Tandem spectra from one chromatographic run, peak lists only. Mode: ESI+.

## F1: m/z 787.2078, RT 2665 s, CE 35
755.3834 100
287.0751 83
449.1842 62
339.1036 61
769.3766 51
737.4384 49
317.1633 27
625.0704 27
754.4479 22
479.0921 22
711.3597 20
329.1884 18
525.3486 17
467.2825 15

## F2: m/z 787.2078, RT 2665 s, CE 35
755.3604 100
737.2659 37
769.2997 35
756.3599 28
287.0799 27
449.1458 19
711.2938 16
770.3431 14
467.2903 13
525.2326 12
339.1664 12
647.2537 12
738.2866 11
615.3120 8

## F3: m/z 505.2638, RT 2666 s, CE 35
377.1842 100
488.2475 49
440.2011 25
320.9044 21
487.3738 21
338.9342 13
474.3124 12
447.4516 11
343.2337 10
473.1935 9
417.8438 9
373.2401 8
490.4422 8
344.1633 8

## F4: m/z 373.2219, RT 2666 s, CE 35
211.1952 100
355.1003 28
193.0685 27
135.0957 19
118.9941 17
327.3868 11
345.1658 8
329.3317 8
343.3494 6
175.1449 5
311.0790 3
197.0030 3
299.3460 3
313.3394 3

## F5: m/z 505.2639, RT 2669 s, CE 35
487.3513 100
373.2304 54
211.1562 37
486.2405 25
343.0857 22
438.9910 20
346.9778 17
445.4318 14
455.4071 11
371.1891 11
461.2093 10
372.3846 10
451.1469 9
247.0066 9

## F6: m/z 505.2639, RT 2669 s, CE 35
488.3080 100
487.3224 81
497.0019 78
377.0948 71
372.9649 70
439.9291 68
320.9465 58
374.2221 49
338.9684 45
441.7923 35
195.1862 31
375.2740 31
497.8100 30
163.0724 29

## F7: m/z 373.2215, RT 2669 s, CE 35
211.0444 100
135.1021 37
193.1350 33
355.4118 25
175.0601 18
354.7547 11
345.2129 10
118.9947 10
341.1687 9
337.2652 5
332.1191 4
317.3263 4
271.1622 3
326.2224 3

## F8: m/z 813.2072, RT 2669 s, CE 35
519.1697 100
651.1931 79
271.0643 57
433.1589 6
565.2142 3
795.2260 3
403.2455 3
475.1871 2
727.1541 2
561.2620 1
607.1156 1
681.2567 1

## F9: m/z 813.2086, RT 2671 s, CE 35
519.1412 100
651.1713 82
271.0296 62
433.1080 6
565.1650 4
403.2158 4
727.1749 3
475.2899 2
681.2018 1
313.0041 1

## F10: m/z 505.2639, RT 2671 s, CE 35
320.9885 100
339.0433 76
374.2704 73
488.3489 57
487.5954 45
377.1677 39
163.0998 38
459.9112 38
320.3225 36
319.3671 34
493.7739 26
240.9627 24
416.2793 23
497.1276 22

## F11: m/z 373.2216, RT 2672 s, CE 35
211.0499 100
355.1858 44
193.1643 29
175.0520 17
364.0675 17
344.9379 15
313.2473 15
327.1630 12
341.1927 10
133.1156 10
119.0383 9
337.0734 7
329.1932 7
271.2412 7

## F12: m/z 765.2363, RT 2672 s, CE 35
721.2540 100
681.2115 54
747.2950 4
421.3089 4
549.2481 3
595.0624 2
301.1304 2
589.2975 1
633.2528 1
746.3904 1
289.2338 1

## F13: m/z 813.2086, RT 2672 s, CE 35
519.1492 100
651.1684 81
271.0826 51
520.2159 12
652.1813 12
433.1273 6
272.1621 4
565.1190 3
475.1118 3
795.2341 3
727.1234 2
403.2325 2
681.1812 1
313.2345 1

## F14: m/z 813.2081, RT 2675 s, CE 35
519.1758 100
651.1837 80
271.0620 57
433.1729 9
565.3055 3
403.1846 3
795.3080 3
475.1844 2
727.0931 2
474.5524 1
501.2617 1
561.2897 1
681.4033 1

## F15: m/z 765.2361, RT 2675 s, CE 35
721.3269 100
681.1874 59
747.1219 6
421.2132 5
549.2477 3
301.1912 3
589.3006 2
595.3095 2
289.2087 1
633.2563 1

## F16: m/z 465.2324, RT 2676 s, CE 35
303.1571 100
447.3048 69
446.5351 35
153.0681 20
421.0065 16
429.2476 14
311.2866 12
383.3976 12
302.3653 11
418.8027 10
135.0868 10
419.4185 10
332.9975 9
249.0771 9

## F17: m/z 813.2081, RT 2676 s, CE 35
519.1655 100
651.2203 75
271.1116 57
520.2276 26
652.2990 25
272.2014 8
433.1163 7
403.1710 4
795.3015 4
565.1694 4
475.2521 2
727.1481 2
434.1545 2
796.2938 1

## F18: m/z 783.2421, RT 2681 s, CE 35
751.3980 100
765.4800 69
255.1344 33
750.3788 32
535.2284 28
651.2427 25
607.2104 25
764.2895 24
481.4478 15
519.1959 14
701.1929 13
590.4997 10
739.1963 10
409.4478 9

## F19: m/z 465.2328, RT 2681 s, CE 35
447.2297 100
303.1396 80
446.3653 59
419.2295 28
429.3298 21
421.3154 19
437.2617 16
379.2273 13
153.1432 13
294.8571 11
456.5182 11
248.9936 10
455.4249 10
135.0387 10

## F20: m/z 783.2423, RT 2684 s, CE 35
751.3831 100
750.3783 35
535.2243 20
738.2061 19
764.9059 15
263.2338 13
650.6823 13
271.2286 11
651.3806 11
255.1118 11
287.1234 11
717.3010 9
739.4991 8
765.5606 8

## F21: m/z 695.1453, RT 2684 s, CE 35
271.1045 100
609.2541 22
519.1907 21
677.3500 5
433.1500 4
651.3056 4
475.1215 3
313.2426 3
501.2695 2
229.1271 1
483.2297 1

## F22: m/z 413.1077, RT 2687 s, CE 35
395.0878 100
230.9628 28
248.9475 21
394.4127 19
377.0879 10
127.0421 8
366.9178 6
369.3059 5
327.2236 4
251.2080 4
189.0630 4
255.1351 3
376.4161 3
145.0575 3

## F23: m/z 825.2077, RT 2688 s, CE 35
807.3111 100
806.2924 44
649.4807 33
614.1946 32
631.3585 31
653.1236 30
781.5970 25
687.3657 25
793.2763 25
633.2601 23
681.4102 22
693.4977 22
663.2727 22
792.3118 21

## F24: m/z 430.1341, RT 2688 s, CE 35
412.7259 100
394.9269 76
248.9992 66
230.8910 54
376.9835 40
376.2737 11
189.0405 7
126.9847 7
272.8983 5
247.2165 3
145.0151 3
359.0884 2
291.1527 2
356.0187 2

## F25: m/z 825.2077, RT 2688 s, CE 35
606.2701 100
649.4044 96
807.2715 91
781.8304 82
788.6525 82
271.1717 72
808.4025 72
664.1494 64
793.5550 62
790.5219 54
634.9290 52
650.3279 42
659.2443 37
575.9075 37

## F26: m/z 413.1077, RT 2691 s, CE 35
395.2133 100
231.0874 18
249.0279 14
377.1759 9
251.1202 8
367.1815 5
126.9816 5
376.4652 3
369.2531 3
353.2632 3
289.0777 3
309.2145 2
398.4742 2
378.0130 2

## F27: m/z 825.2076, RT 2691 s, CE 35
807.2894 100
671.3205 63
689.3247 51
781.5114 51
649.1829 41
643.3326 37
779.5410 28
501.3831 28
750.9818 27
645.8138 26
556.6416 26
739.3625 25
631.3147 23
649.8981 22

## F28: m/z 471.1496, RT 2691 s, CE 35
223.1865 100
453.1602 70
205.1491 45
288.9485 37
427.2198 36
306.9431 33
452.3689 31
163.0311 23
389.0989 22
435.1324 21
309.0746 19
385.1788 15
347.2427 13
407.2406 11

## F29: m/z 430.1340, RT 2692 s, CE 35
412.7701 100
394.9113 87
249.0190 75
230.9048 58
376.9877 55
411.7229 19
376.2277 9
189.0019 8
272.9888 7
127.0314 6
359.1083 5
144.9963 5
213.0391 3
347.2020 1

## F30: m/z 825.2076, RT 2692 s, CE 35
694.5376 100
575.3484 68
690.6351 60
689.6349 47
807.4120 44
711.5576 43
458.2330 41
782.5972 39
256.9369 39
650.3289 37
344.9517 36
649.0958 33
618.9233 33
638.4479 32

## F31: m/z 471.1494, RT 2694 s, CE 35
223.1391 100
453.2619 87
347.2499 60
427.1486 41
389.1446 29
452.5033 29
309.0695 28
205.1615 28
435.0011 27
306.9935 26
163.0138 21
289.1902 14
385.1147 13
380.1970 12

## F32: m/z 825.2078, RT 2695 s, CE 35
807.4426 100
762.7337 60
537.3575 57
329.2098 55
663.4632 51
577.4665 38
780.9335 35
690.7651 31
519.1580 29
571.3493 27
743.0780 27
670.9000 23
759.6211 21
689.2821 19

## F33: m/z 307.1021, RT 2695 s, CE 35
289.0103 100
205.0778 90
127.0142 55
270.9377 30
187.0818 30
144.9392 15
163.0323 13
109.0004 7
253.1096 3
245.1139 2
102.9885 2
235.1234 1
99.0391 1
96.9611 1

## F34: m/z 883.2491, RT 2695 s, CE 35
469.2655 100
865.4423 40
589.5105 36
864.6448 29
847.2822 26
855.8943 25
551.1482 23
301.1157 17
511.1832 13

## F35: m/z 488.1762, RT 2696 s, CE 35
307.0387 100
289.0705 49
469.5510 27
162.9760 17
288.2317 14
306.2302 9
271.0549 9
144.9940 4
270.1466 2
238.9400 2
479.1468 2
452.1774 2
259.2485 2
434.7922 1

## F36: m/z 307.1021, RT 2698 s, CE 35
289.0080 100
205.0702 91
126.9393 50
271.0382 32
186.9884 30
144.9090 13
162.9706 11
108.9592 5
253.1129 2
245.1485 2
102.9581 1

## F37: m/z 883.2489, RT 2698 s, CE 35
511.9073 100
718.9653 69
721.2709 63
606.4839 61
469.1729 52
706.6987 52
617.4348 44
383.1021 37
851.3099 36
833.4802 35
637.6615 32
707.7020 29
545.6097 23
533.3539 23

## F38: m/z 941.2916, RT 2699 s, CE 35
528.9662 100
384.9662 82
629.5985 59
509.0583 55
879.2206 48
775.5727 46
897.5087 40
923.4067 34
650.4752 30
613.0676 28
811.0248 27
324.1946 26
468.0303 26
685.6780 26

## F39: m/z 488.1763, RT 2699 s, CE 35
470.7397 100
306.9160 63
289.0952 27
470.1189 15
162.9423 11
469.4580 6
270.8843 4
144.8986 2
435.1741 2
453.0316 1
401.0989 1

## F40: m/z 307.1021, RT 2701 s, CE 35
288.9861 100
205.0785 90
127.0145 51
186.9880 29
271.0077 29
144.9282 14
162.9195 14
108.9258 6
252.9329 4
102.9758 2
98.9648 1
245.0852 1
235.0627 1

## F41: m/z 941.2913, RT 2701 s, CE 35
777.0417 100
509.2053 85
529.0356 71
362.9757 61
827.4649 61
923.7866 59
561.4475 57
444.2493 52
693.4608 51
667.2429 44
459.3392 39
527.2470 36
528.2091 20
905.2879 18

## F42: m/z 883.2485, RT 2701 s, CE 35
685.2682 100
864.5150 84
820.8118 77
807.5443 50
559.4227 50
433.0007 40
487.1360 38
577.1464 37
285.8148 35
838.4821 33
715.2303 24
851.6155 16
721.5532 15

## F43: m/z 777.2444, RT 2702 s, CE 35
507.3406 100
559.2679 75
471.4939 49
733.3503 48
691.4066 33
489.3481 28
675.4091 26
271.2498 24
559.8860 21
715.5315 17
630.8766 15
457.3353 15
759.5926 13
419.4265 13

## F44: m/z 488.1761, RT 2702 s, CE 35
307.0041 100
289.0272 45
469.6663 15
163.0607 15
288.3245 7
271.0598 7
144.9052 3
452.6909 2
434.8519 2
471.4632 2
326.3460 1
325.3791 1

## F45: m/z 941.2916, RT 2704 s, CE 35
777.3079 100
895.5603 59
613.0009 47
635.1448 45
528.8679 40
778.9937 40
758.3828 36
419.4392 31
320.9904 30
808.6180 27
445.1529 27
364.8814 26
359.2235 23
747.5921 21

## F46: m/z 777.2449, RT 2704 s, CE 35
507.4187 100
253.2767 96
691.3811 91
471.3896 75
759.3218 60
435.1763 54
463.4799 50
680.7903 47
703.2958 37
515.4037 37
675.3242 36
497.4450 32
612.9999 31
741.7307 31

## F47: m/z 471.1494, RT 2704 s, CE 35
223.0822 100
453.0144 49
347.2276 40
307.0138 28
205.1156 19
289.1017 18
434.9123 16
389.2220 12
308.9579 11
224.2037 11
162.9286 11
454.1562 9
427.1872 8
179.1187 7

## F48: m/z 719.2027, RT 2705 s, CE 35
543.5430 100
710.3204 35
686.6605 30
675.6998 29
557.5826 20
683.3175 19
661.6488 18
296.9750 14
694.2827 14
555.1603 13
457.1431 10
599.4970 10
603.4194 10
537.5702 9

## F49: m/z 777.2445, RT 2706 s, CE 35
559.1376 100
733.3538 58
759.5556 52
507.3046 49
355.1354 31
601.0718 28
749.6796 21
713.6791 21
529.1245 16
336.8889 12
445.2315 12
613.2715 12
356.9304 11
396.4250 11

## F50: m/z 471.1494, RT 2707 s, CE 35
223.1183 100
453.1943 31
347.2389 22
205.1672 20
306.9687 11
389.2538 10
309.0217 10
163.0607 9
435.1655 9
224.2189 9
288.8808 8
179.1162 8
427.3091 7
454.2859 6

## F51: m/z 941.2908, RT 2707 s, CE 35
923.3773 100
528.2856 83
327.0515 79
614.2806 76
683.2838 76
511.7588 70
529.1346 69
780.6316 43
427.9572 39
839.5353 37
324.7977 36
700.5775 34
773.4113 30
530.0621 29

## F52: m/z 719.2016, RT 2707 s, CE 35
542.9399 100
675.4124 95
664.6508 48
659.2620 36
615.6879 30
427.2786 29
619.5981 15
507.1907 12
272.0450 11
550.3602 10
555.7493 9
561.3557 8
373.6548 7

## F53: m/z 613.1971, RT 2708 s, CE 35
595.2014 100
577.2292 91
473.1457 25
567.4654 21
552.3755 20
541.3540 16
553.4012 16
493.3027 14
470.3949 13
318.3135 13
584.8535 12
576.4883 12
433.3513 10
479.9925 9

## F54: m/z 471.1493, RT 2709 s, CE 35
223.1122 100
453.1163 34
205.0534 20
224.1990 17
434.9093 13
389.3048 12
347.3091 11
179.0902 11
307.0367 10
162.9560 10
288.9432 10
309.1064 7
385.1349 7
427.1791 6

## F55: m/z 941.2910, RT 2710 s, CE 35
923.8878 100
528.3354 64
608.3105 62
779.1891 48
783.4716 45
597.5948 40
762.5882 34
876.2114 33
625.3018 26
613.1607 22
766.6508 21
529.1277 21
887.2711 19
530.0416 18

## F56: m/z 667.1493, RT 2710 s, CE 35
287.0660 100
535.1461 60
581.1725 6
449.1822 5
491.2193 3
419.2206 2
517.2631 1
329.1729 1
623.0995 1

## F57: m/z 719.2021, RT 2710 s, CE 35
543.5361 100
537.3121 73
417.4340 59
344.9413 40
604.8351 31
701.3040 28
700.0838 20
475.2540 20
555.4058 19
293.3600 17
317.1736 14
426.4382 14
431.4632 14
556.9528 11

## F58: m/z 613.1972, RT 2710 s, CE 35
595.3665 100
594.3923 56
569.3862 41
577.1418 19
417.1920 19
351.2415 14
559.5132 13
541.3420 13
552.4741 12
503.2872 10
257.0757 10
526.5071 9
553.3804 9
443.3450 9

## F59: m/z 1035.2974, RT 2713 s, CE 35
419.4382 100
711.5808 97
728.8129 80
852.3280 74
608.6039 66
1016.2314 62
1017.6816 41
827.1810 41
905.3243 39
403.1407 32
887.3685 32
674.7703 28

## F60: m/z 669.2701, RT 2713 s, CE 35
651.4225 100
625.2011 70
467.4047 40
650.4454 16
589.1815 16
633.3021 11
511.1963 11
607.3609 7
317.2172 6
493.0886 6
466.4878 5
510.5881 4
403.2206 4
301.1910 3

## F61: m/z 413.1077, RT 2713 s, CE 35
395.3711 100
247.1515 23
369.2780 17
385.1776 13
394.3592 13
301.3164 12
353.1219 12
367.2702 11
351.2426 10
337.3130 8
304.2665 8
327.2785 8
251.1704 8
340.2314 6

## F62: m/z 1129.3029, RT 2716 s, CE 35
885.7671 100
1085.5928 65
988.4553 33
625.8521 10

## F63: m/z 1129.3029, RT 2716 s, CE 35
1098.7498 100
807.8423 100
932.7300 62
996.2554 45
848.7261 35
1069.4614 27
1093.6377 25
1111.8992 22
785.3713 22
965.1323 17
949.5182 13

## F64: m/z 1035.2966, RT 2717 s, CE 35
689.7861 100
651.8329 87
990.9937 80
1017.3843 57
679.7445 37

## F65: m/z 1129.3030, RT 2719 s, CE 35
847.0834 100
977.3033 70
489.6533 39
849.8571 24
1067.5327 11

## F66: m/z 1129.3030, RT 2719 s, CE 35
1075.5919 100
956.6204 80
825.7181 44
1086.8217 33

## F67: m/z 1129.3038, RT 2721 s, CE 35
1070.0735 100
1100.8691 82
949.3381 36
921.5896 29
815.2740 28
773.5782 25
702.0071 23
881.5503 21
711.5695 14

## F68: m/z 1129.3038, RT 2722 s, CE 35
1042.1423 100
915.3152 33
958.5469 28
759.7568 19
848.1077 19
1093.8937 14

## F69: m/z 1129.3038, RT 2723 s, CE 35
1094.6429 100
1043.5886 76
780.4149 63
508.5099 62
1070.9998 60
1048.5393 50
446.2921 43
701.4727 30
1113.4497 28
939.4690 27
1085.8754 24
708.2942 23
1006.8401 21
980.6837 15

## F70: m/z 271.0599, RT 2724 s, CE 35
153.0187 100
229.1054 43
144.9846 25
225.1135 18
120.9308 13
243.1048 12
230.1106 11
203.1026 10
119.1243 9
163.1259 5
211.1238 4
186.9539 3
252.9256 3
154.1373 3

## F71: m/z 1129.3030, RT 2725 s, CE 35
835.3434 100
849.7463 74
574.6478 72
631.3379 64
1112.8916 63
807.0859 62
570.3556 56
783.3850 44
1055.3381 43
981.5940 43
969.1786 42
1113.8174 40
472.9082 38
866.3459 35

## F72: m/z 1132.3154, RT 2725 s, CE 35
1059.4735 100
1049.5216 78
755.3699 62
969.4376 51
681.5408 45
746.5806 35
499.5081 32
1014.1910 32
631.3967 29
390.9619 27
847.7805 24
1113.3372 18

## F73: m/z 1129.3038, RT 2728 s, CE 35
1112.6287 100
790.9720 78
776.6141 78
1107.1388 64
631.4290 64
587.4224 57
985.4211 32
1113.4042 17

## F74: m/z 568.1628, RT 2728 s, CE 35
272.0973 100
273.0432 92
271.1035 88
435.2591 59
436.1943 48
274.1940 32
434.2810 30
433.2607 16
405.2736 7
406.2106 4
404.2076 2
388.3374 1

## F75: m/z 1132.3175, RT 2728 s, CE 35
1100.4133 100
969.3770 62
631.3761 62
1075.8171 56
970.7983 31
698.1520 27
855.6422 22

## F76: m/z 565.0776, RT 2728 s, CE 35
271.0682 100
433.0798 43
403.2393 4

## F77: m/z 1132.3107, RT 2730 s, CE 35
1036.7886 100
1037.4933 52
713.2431 47
824.7295 44
705.6709 27
969.4950 21
631.4602 19
1082.4485 18
939.9298 18
1099.6113 12
1132.3088 10
758.7771 8

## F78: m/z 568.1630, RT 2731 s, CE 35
272.0795 100
271.1537 96
273.0915 85
435.2000 66
436.2006 45
274.1898 35
434.1347 30
433.0829 15
405.2498 8
404.3426 4
406.2343 3
403.2211 1

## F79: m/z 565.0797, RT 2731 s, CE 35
271.0626 100
433.0848 41
403.1895 3

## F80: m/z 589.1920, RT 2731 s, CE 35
571.4243 100
559.0995 71
317.1868 46
545.2653 43
497.9947 32
543.4196 31
544.5230 30
435.3743 28
469.3526 26
553.3544 24
425.2468 23
501.4043 22
318.2953 21
454.3164 19

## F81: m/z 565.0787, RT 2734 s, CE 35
271.0880 100
433.1264 44
403.2877 3

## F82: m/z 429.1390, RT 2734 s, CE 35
411.3048 100
383.1851 66
392.8974 62
415.2904 49
205.0458 45
145.0689 35
267.2679 34
357.1685 30
269.0034 26
235.1610 26
345.2504 20
295.1919 20
401.3569 20
163.1355 19

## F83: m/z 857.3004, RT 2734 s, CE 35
807.3068 100
631.3942 91
838.8231 67
825.4311 64
824.3776 57
839.5802 49
699.3180 47
649.4683 44
663.4141 40
461.1346 33
682.7759 31
694.4688 31
534.0703 30
683.6761 21

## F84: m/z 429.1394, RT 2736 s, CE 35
392.9675 100
411.1350 69
205.0798 57
247.0735 49
173.1160 23
289.1161 20
223.1477 19
410.3792 14
181.0808 13
267.1095 11
271.2720 10
375.2464 9
189.0434 6
230.9839 5

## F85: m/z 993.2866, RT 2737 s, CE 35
904.8894 100
826.4326 48
939.5850 45
507.9501 41
727.5848 34
673.4710 26
744.0545 25
317.0449 20
867.5404 18
945.9364 17
969.7307 16
957.4116 14
448.6746 12
505.2794 10

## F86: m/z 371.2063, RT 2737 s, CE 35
353.2333 100
311.3258 58
362.8410 54
328.3344 44
343.1017 41
327.2220 33
166.8863 22
207.0650 22
268.2210 19
283.2838 18
339.3145 15
282.1145 15
213.1775 12
208.8890 5

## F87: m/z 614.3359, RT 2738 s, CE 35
596.2316 100
595.2657 79
459.2038 57
585.2823 45
462.0176 40
567.4344 34
577.1744 31
443.2086 28
438.5366 28
299.0318 25
540.2446 23
233.0171 21
286.2473 21
552.4283 20

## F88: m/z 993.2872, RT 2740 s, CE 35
794.1852 100
924.5972 84
309.1730 74
654.3172 60
861.3701 40
974.5604 37
870.4232 33
920.1193 28
429.2292 27
761.4565 25
816.7285 22
356.1443 20
664.5407 19
773.6172 10

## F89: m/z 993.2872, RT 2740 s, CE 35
669.8351 100
975.5566 78
954.4753 58
831.6449 43
684.2988 42
723.5948 34
568.5392 31
966.3511 28
813.6692 27
730.3913 26
739.2832 25
844.4515 25
815.5742 23
841.6257 23

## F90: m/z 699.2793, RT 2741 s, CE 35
680.3393 100
681.3661 59
565.5142 35
404.2332 32
465.4885 21
667.4655 21
655.1849 20
682.1305 17
541.2932 15
345.2637 13
583.2245 13
666.7266 12
271.1995 11
648.1161 11

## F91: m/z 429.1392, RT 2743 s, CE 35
393.1976 100
205.0549 84
410.9982 65
247.1208 62
289.2119 42
223.0731 36
173.0608 35
271.1958 16
181.0602 15
375.2323 12
189.0168 8
145.0455 8
307.1854 6
215.1442 4

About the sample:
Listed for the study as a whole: Petroselinum crispum, blank sample
MS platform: LTQ-FT (Thermo Fisher Scientific)
Run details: tissue: shoot; organism: Petroselinum crispum; cultivar: Paramount; treatment: cultivation shelf grown, 15N labeled
Dataset: LC-MS analysis of parsley
Repository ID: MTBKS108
